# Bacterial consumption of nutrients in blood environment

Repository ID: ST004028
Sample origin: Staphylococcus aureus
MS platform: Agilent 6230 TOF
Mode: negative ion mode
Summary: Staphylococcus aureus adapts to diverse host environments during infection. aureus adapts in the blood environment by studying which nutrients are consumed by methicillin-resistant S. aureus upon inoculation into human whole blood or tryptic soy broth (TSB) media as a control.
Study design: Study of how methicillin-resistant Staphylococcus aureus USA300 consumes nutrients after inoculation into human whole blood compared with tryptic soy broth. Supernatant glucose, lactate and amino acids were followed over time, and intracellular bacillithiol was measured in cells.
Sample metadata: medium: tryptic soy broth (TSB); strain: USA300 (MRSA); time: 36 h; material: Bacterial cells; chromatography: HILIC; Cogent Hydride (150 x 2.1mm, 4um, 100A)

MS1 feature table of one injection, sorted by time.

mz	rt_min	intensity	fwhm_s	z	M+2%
201.050	1.89	7.2e3	4	-	-
409.145	1.91	5.3e4	12	1	-
442.094	1.91	4.3e4	5	-	-
360.034	1.91	3.8e4	8	-	-
114.932	1.91	3.3e4	15	-	-
525.153	1.91	3.2e4	8	-	-
501.139	1.91	2.7e4	6	1	-
343.082	1.91	2.7e4	6	-	-
541.154	1.91	2.5e4	12	1	-
511.163	1.91	1.9e4	11	-	-
142.927	1.91	1.8e4	13	-	-
444.091	1.91	1.7e4	8	-	-
1090.244	1.91	1.7e4	5	1	-
210.032	1.91	1.5e4	11	-	-
544.993	1.91	1.4e4	10	-	-
523.014	1.91	1.4e4	11	-	-
658.174	1.91	1.3e4	6	-	-
407.127	1.91	1.2e4	5	-	-
642.971	1.91	1.1e4	11	-	-
482.120	1.91	1.0e4	8	-	-
351.072	1.91	1.0e4	5	-	-
414.087	1.91	8.8e3	7	-	-
140.931	1.91	8.4e3	14	-	-
584.183	1.91	6.7e3	7	-	-
238.986	1.93	3.8e4	14	-	-
565.188	1.93	2.7e4	10	-	-
497.159	1.93	2.6e4	12	-	-
267.056	1.93	2.3e4	9	-	-
557.137	1.93	1.2e4	7	-	-
473.096	1.93	1.1e4	10	-	-
1066.928	1.93	1.0e4	11	-	-
116.926	1.93	1.0e4	14	-	-
782.348	1.93	9.9e3	5	-	-
447.020	1.93	9.9e3	6	-	-
266.061	1.93	8.7e3	5	-	-
154.971	1.93	8.3e3	29	-	-
479.025	1.93	7.6e3	7	-	-
592.227	1.93	6.0e3	4	-	-
399.082	1.94	3.4e4	10	-	-
115.920	1.94	2.8e4	13	-	-
